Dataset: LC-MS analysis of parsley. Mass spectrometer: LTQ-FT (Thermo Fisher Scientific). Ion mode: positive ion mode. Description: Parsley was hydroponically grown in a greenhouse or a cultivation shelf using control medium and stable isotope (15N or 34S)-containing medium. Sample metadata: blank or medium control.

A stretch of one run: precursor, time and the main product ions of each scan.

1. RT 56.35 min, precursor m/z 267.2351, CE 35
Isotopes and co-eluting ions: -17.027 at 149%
strong (>30%): 249.1763
medium (5-30%): 83.0191 109.0899 123.0756 139.1727 169.0768 179.0832 185.1831 193.2177 209.1583 210.9357 225.0336 231.1984 235.0768 239.0827 250.2108 251.1398 258.2039
weak (<5%): 81.0613 93.0433 94.9784 107.0625 147.1868 152.9758 173.0387 175.1969 189.0597 226.0838

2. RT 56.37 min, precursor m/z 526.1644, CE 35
strong (>30%): 449.4233 462.9985 482.4444 484.5929 507.9943 509.1587
medium (5-30%): 168.0327 180.9546 195.0382 200.1716 292.0181 378.0443 392.0333 393.6600 438.2916 468.7798 470.3323 472.7465 481.0810 491.1501 503.2117

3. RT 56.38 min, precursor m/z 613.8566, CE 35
strong (>30%): 288.0199 439.3412 485.2355 555.3694 560.3557 577.5041 595.2816 596.6128
medium (5-30%): 221.1444 254.8293 323.0683 357.2225 365.3474 383.3834 408.2225 416.2363 424.9357 426.1654 465.4496 477.0712 481.5838 569.7039 573.3366

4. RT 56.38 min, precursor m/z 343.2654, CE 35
strong (>30%): 325.2191
medium (5-30%): 307.3582
weak (<5%): 268.8951 297.1480

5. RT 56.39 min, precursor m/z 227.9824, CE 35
strong (>30%): 186.8522
medium (5-30%): 175.1350 191.1540 209.0786 210.1242 211.1550
weak (<5%): 169.1472 169.9510 192.2488 207.0769

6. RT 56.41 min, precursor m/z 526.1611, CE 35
strong (>30%): 313.2339 380.3911 437.3185 450.3797 474.7468 508.3277 508.9634
medium (5-30%): 253.2671 332.3785 383.7530 430.3565 438.7358 463.3812 468.6891 479.8232

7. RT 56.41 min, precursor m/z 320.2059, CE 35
strong (>30%): 284.7957 302.1438 302.9735
medium (5-30%): 97.0346 98.9278 112.9303 138.8512 184.9438 195.2169 198.8561 243.2196 244.8108 262.0919 267.2515 271.1185 274.0197 276.2278 278.9521 288.7363 301.2020 311.2878
weak (<5%): 121.0890 156.8785 211.0116 225.1496 275.0348 292.3197 296.8903

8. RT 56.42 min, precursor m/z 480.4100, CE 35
strong (>30%): 181.1386 349.7227 375.2401 422.1699 444.3645 448.7884 462.1565 463.0956
medium (5-30%): 137.0609 140.9267 164.1777 200.9415 207.1917 252.9753 256.0435 262.1865 306.1135 332.1638 348.8580 360.7487 364.0465 410.7832 420.0755 434.0070 436.6724 445.2284 471.7581 475.2805

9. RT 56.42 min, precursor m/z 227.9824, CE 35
strong (>30%): 186.8502
medium (5-30%): 193.2067 209.0409 210.1022 211.0695
weak (<5%): 109.1397 154.1051 169.1835 170.0130 175.1684 183.2026

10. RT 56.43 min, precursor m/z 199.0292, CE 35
strong (>30%): 68.9610 81.0014 82.9195 85.9931 92.9451 94.9845 96.9609 100.0243 107.0416 110.9535 113.9063 121.0262 128.0202 157.9357 181.1458
medium (5-30%): 66.9180 70.9705 71.8788 78.9632 84.0920 85.0313 98.1041 109.1135 124.9407 135.1003 156.1691 163.1725 180.2185

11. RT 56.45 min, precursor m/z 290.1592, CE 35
strong (>30%): 255.0470 272.0907 272.8945
medium (5-30%): 226.8255
weak (<5%): 110.9199 169.1243 241.1298 258.9492

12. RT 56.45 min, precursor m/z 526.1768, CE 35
strong (>30%): 316.2539 360.2213 386.1359 458.1513 467.0743 480.1271 508.5352 517.5171
medium (5-30%): 169.1185 238.1064 243.9846 287.9235 289.3525 335.2744 339.2629 365.7063 381.2661 389.0043 422.0819 482.4032 497.0090

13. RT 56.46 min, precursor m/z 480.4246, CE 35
strong (>30%): 445.0336 462.1573 463.1167
medium (5-30%): 180.9192 239.1279 253.1880 267.1881 293.1179 310.9983 321.3748 357.3490 382.1555 383.0436 384.1685 390.8797 393.3635 420.2969 423.0631 431.0025 437.0996 450.6544 452.8736
weak (<5%): 299.1674 319.1489 356.2206 364.9488 417.0747 452.1810

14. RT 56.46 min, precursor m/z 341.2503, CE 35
strong (>30%): 323.2246
medium (5-30%): 209.0125 305.1131
weak (<5%): 109.0070 121.0454 123.0923 135.1527 156.9630 181.0954 182.9018 193.0986 211.0377 267.1527 283.2399 295.2714 299.7944 324.2204 325.2728

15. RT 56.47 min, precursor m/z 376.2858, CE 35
strong (>30%): 334.9062 340.8881 358.2368 359.0905
medium (5-30%): 152.1423 169.0640 187.1196 195.0627 214.8430 222.9980 241.2673 289.1967 292.8890 295.0333 313.1345 315.3535 326.8803 329.8046 330.7431 345.0120 353.1674
weak (<5%): 140.9018 151.0751 184.9386 272.8970 300.9745 302.2402 319.1204

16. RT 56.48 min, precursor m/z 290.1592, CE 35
strong (>30%): 255.0677 271.9803 273.0641
medium (5-30%): 169.0777 177.0329 184.9916 226.9082 248.8085
weak (<5%): 98.9666 153.0640 163.9839 199.0757 205.9396 212.2682 213.0833 219.1428 233.8341 281.7909

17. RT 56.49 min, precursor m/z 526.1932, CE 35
strong (>30%): 340.6624 438.2906 489.8510 496.0486 508.3987 509.2888 521.4512
medium (5-30%): 265.8398 292.0238 302.9698 309.1691 319.0258 326.7965 352.3804 423.4208 463.1581 473.2385 479.8864 484.7606 505.3331

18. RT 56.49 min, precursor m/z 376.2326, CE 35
strong (>30%): 327.2437 340.9760 357.9502 358.8210
medium (5-30%): 123.0169 136.8484 155.0359 156.9967 169.0268 204.2005 209.0490 223.1403 241.1385 242.1979 289.2883 292.9183 301.0384 313.1670 330.0634 330.9042 334.8380 340.1169
weak (<5%): 187.0271 199.0715 287.9442 314.2965 323.3110 333.1381

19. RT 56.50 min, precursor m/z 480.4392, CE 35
strong (>30%): 445.0419 462.3853 463.3927
medium (5-30%): 147.0015 176.9324 191.1389 199.0279 204.7971 241.9911 251.2085 264.0297 268.9501 273.2118 299.1157 367.8548 381.1018 405.1082 406.4143 410.3782 421.3347 423.3216 432.3158 433.0658 434.8635 439.3189 460.9900 471.4259 472.1315

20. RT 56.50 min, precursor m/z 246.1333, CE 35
strong (>30%): 229.0648
medium (5-30%): 204.9638 214.1869
weak (<5%): 169.0303 174.1101 211.0566 227.2736 237.2493

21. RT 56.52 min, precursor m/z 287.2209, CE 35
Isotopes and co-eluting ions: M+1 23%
strong (>30%): 269.0510
medium (5-30%): 148.9219 159.0847 160.9798 175.0512 177.1138 189.1182 199.2133 201.1896 213.0815 224.8617 230.9813 246.0125 251.1781 255.0299 270.2067
weak (<5%): 98.9759 110.9698 123.1070 173.0486 187.1191 196.9085 211.1884 227.1571 227.9686 256.1268

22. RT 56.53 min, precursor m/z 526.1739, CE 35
strong (>30%): 193.9873 309.1411 467.3687 507.9087 508.8657
medium (5-30%): 181.1749 207.1190 267.2311 305.1459 323.1429 330.1389 336.2482 337.1853 338.3103 338.9256 340.3427 342.0258 366.0184 382.3309 383.7423 413.9786 426.3600 466.4401 472.4542 485.2261 490.5915 494.1748 504.0732

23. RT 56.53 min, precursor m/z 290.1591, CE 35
strong (>30%): 254.9810 272.0242 273.0385
medium (5-30%): 227.0678
weak (<5%): 98.9540 169.0736 184.9454 215.0714 230.2369

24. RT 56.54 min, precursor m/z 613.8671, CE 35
strong (>30%): 595.2140 596.1666
medium (5-30%): 269.0777 282.1841 307.2789 328.2281 328.9930 353.3336 356.2596 412.0609 455.6835 467.4264 480.4333 481.6714 504.7837 510.8843 523.2114 553.3156 554.7584 567.1917 568.0224 577.9387 589.7659

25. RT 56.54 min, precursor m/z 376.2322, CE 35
strong (>30%): 340.2512 341.1446
medium (5-30%): 109.0946 122.9589 139.1515 157.0147 169.0416 172.8279 177.0311 183.1766 195.1194 204.0397 209.1320 215.2295 252.8249 262.1464 285.1027 288.2862 292.8196 295.0671 298.2498 306.0919 313.1284 316.9474 329.8438 330.9050 335.3016 359.3908

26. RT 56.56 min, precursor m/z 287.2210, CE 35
strong (>30%): 175.0125 269.2399
medium (5-30%): 139.0282 148.1751 171.0066 173.0821 177.1287 187.0443 188.9215 198.9847 223.0480 225.0579 227.1789 240.9478 244.0063 245.1771 246.0528 270.2403 277.9109
weak (<5%): 181.0860 208.9545 212.0982 216.1919 217.0905 228.1451 248.0931 249.0072 254.3196

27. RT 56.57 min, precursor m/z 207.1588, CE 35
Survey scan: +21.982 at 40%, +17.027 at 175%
strong (>30%): 132.9524 145.1628 151.0791
medium (5-30%): 88.9756 189.1601
weak (<5%): 101.0368 107.0447 137.0526 147.1506 191.0645

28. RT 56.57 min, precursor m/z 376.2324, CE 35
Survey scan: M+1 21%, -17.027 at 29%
strong (>30%): 341.0180 358.3100 358.9997
medium (5-30%): 112.8551 157.1611 169.1289 171.0400 191.0348 201.2329 215.1252 226.9748 255.1460 271.2014 272.0038 279.1285 312.7315 313.3520 319.3264 323.2657 327.3008 330.2247 331.1472 333.7861 334.7125 335.3661 346.0175 349.2873 361.1143

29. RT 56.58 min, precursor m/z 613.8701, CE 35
strong (>30%): 221.0817 323.0616 353.9971 355.2491 372.2721 409.4777 411.2083 453.1415 456.0810 467.1910 481.7191 483.4102 489.3954 509.5976 527.7040 535.5699 549.6351 550.4554 556.7571 570.3718 575.8344 596.3572
medium (5-30%): 217.0835 356.2509 369.3467 465.2252 555.5211 565.2971

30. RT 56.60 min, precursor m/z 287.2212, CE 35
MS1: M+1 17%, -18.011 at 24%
strong (>30%): 269.2333
medium (5-30%): 123.0943 124.9707 142.9236 147.0690 149.0137 155.0220 160.9149 174.8591 181.1138 187.0259 189.1276 202.1214 213.1398 217.1107 222.9858 225.0818 251.2973 255.2930 270.0035
weak (<5%): 113.8918 172.8932 185.0501 201.0556 211.1156 241.0100 242.0183 245.7368

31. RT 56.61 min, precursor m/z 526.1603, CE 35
strong (>30%): 325.0798 407.2239 437.3782 507.2313 507.9896
medium (5-30%): 168.9847 234.8994 267.0265 276.1840 282.9607 304.9462 308.2131 323.2809 349.2964 365.6592 381.2526 382.2848 392.0040 405.1045 462.3221 465.2717 468.3193 481.4621 490.3965 491.0090 502.4495 508.6165 509.5088

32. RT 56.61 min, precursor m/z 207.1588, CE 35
strong (>30%): 133.0532 151.0859
medium (5-30%): 89.0038 144.9915 189.1067
weak (<5%): 95.0088 149.0194 160.9691 178.9760 191.0002

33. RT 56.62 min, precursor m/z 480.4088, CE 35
strong (>30%): 189.0210 462.3380 463.1665 470.8682
medium (5-30%): 179.0302 231.1770 350.9827 363.0031 374.8509 380.2238 417.6538 419.2356 421.2793 423.1731 427.2786 429.3497 431.1530 434.9290 436.8412 439.2041 445.2153
weak (<5%): 394.9077

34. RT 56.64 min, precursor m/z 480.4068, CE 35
strong (>30%): 462.2225 463.2815
medium (5-30%): 153.1660 168.9368 217.0472 233.0086 261.1047 268.8524 281.0244 299.1610 330.9771 337.0330 363.7798 380.1906 393.3958 411.1068 423.1970 433.9620 438.8759 452.5182 454.2353 465.7042 470.7746 471.3864
weak (<5%): 163.1422 282.1314 416.8360 433.0227

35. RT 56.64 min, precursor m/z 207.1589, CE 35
strong (>30%): 133.0054 151.0110
medium (5-30%): 88.9730 145.0673 189.1826
weak (<5%): 100.8891 148.9369 161.0667 163.0919 165.8680 179.1721 191.2165

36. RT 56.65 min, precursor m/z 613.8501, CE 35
strong (>30%): 366.9230 503.7123 577.3184 595.3668
medium (5-30%): 179.9186 315.0934 341.4200 356.8441 397.3969 413.2792 437.2596 481.3456 495.4546 496.2803 511.4086 518.3616 526.2089 539.1124 555.3761 571.7406 596.1162

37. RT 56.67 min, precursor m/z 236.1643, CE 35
strong (>30%): 166.0087
medium (5-30%): 151.0425
weak (<5%): 180.1332 221.1038

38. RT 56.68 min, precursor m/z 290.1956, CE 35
strong (>30%): 254.8646 272.1895 273.0664
medium (5-30%): 147.1778 169.1532 176.8637 185.0238 226.8379 241.1682 248.8903 262.3279
weak (<5%): 112.9082 122.8952 135.0934 152.0262 239.0515 247.1486 258.7928

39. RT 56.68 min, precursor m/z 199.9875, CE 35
strong (>30%): 158.8357
weak (<5%): 83.0547 83.9455 96.0423 97.0133 97.9185 122.0592 181.1827 182.1535 183.1506

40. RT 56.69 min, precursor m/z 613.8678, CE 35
strong (>30%): 283.0865 317.6913 325.3498 337.1700 355.8768 357.2572 368.0864 376.3989 380.9753 463.0598 465.6959 499.2626 512.1088 540.5040 554.8951 557.7321 566.4733 568.2404 575.6660 579.0301 595.0891 596.9481
medium (5-30%): 401.0530

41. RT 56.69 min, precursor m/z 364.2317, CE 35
strong (>30%): 346.2298
medium (5-30%): 169.0642 170.8023 181.0093 189.0539 207.2357 223.0987 241.0095 268.0188 273.0117 304.1016 318.1949 319.2266 320.1159 322.8196 328.3714 329.3354 336.7170 347.2119
weak (<5%): 124.8595 145.0833 148.8385 165.0729 236.2968 262.2124 295.3436 299.7864 301.0562

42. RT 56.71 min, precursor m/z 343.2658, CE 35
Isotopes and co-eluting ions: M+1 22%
strong (>30%): 325.2568
weak (<5%): 307.0142

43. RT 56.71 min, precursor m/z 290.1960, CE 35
strong (>30%): 255.0200 272.1879 273.0407
medium (5-30%): 226.8563 249.0003
weak (<5%): 107.1298 125.9065 169.0652 183.0526 185.0010 193.0385 216.1170 241.1079 245.0640 259.0269 267.2390

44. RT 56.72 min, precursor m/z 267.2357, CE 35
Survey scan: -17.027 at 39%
strong (>30%): 209.1356 249.0538
medium (5-30%): 81.0691 82.9859 94.9444 122.9672 137.0755 150.9975 157.0738 168.9410 179.0489 193.0958 203.2575 207.1278 211.0569 221.2716 225.2046 231.1183 234.7964 238.9330 250.2343 251.2022
weak (<5%): 108.9704 127.0862 146.9284 149.0494 183.0616 223.1098

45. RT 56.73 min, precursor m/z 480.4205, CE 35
strong (>30%): 423.1935 445.2469 462.5154
medium (5-30%): 136.1537 137.1762 168.9731 241.1536 252.2582 264.8820 293.1895 316.7699 333.3961 377.0847 425.2049 434.1049 435.1006 438.1073 460.3336 463.3116 464.3582 471.7767
weak (<5%): 163.9392 370.1942 392.0914 444.1889

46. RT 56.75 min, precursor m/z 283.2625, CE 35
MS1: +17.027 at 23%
strong (>30%): 247.2322 265.2803
medium (5-30%): 80.9593 95.0009 96.9598 106.9532 109.0907 121.0580 123.0579 135.0420 149.1010 163.1233 164.8938 168.8620 177.1266 191.2470 209.2610 213.0527 224.9404 236.8958 241.1883 255.2431 266.8163 268.0826
weak (<5%): 137.0621 155.0195 241.9206 260.9880

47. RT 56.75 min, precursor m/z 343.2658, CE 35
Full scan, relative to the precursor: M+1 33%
strong (>30%): 325.1715
weak (<5%): 203.1422 307.3060

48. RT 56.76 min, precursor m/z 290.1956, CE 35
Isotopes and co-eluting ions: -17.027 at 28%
strong (>30%): 254.8672 272.2042 273.0510
medium (5-30%): 169.0612 170.7916 226.9600 244.2839 249.0005
weak (<5%): 115.9659 149.0052 212.9174 240.9851 248.0835

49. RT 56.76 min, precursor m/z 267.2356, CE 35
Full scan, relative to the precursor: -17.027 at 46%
strong (>30%): 209.1009 249.1544
medium (5-30%): 95.0139 109.1292 110.8991 123.0050 137.1728 150.9388 153.1718 165.0211 169.0003 179.1320 207.1939 221.1031 225.2820 226.1525 231.1828 234.8486 239.0538 250.0545 250.9577
weak (<5%): 79.0242 100.0314 120.8575 139.1056 192.2259 202.9873 222.8816

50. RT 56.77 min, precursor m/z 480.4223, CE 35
strong (>30%): 444.8539 462.4294 463.3246
medium (5-30%): 196.1110 275.2698 277.1162 297.0853 362.1633 391.1197 392.0095 396.1783 400.2941 406.8232 417.7301 423.1849 427.2266 434.1391 435.0728 436.4813 437.1225 438.7474
weak (<5%): 162.9677 178.9281 342.8039 350.3893 380.0774 393.2352 421.4049

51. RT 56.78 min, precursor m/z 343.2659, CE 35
strong (>30%): 325.3051
weak (<5%): 307.2083
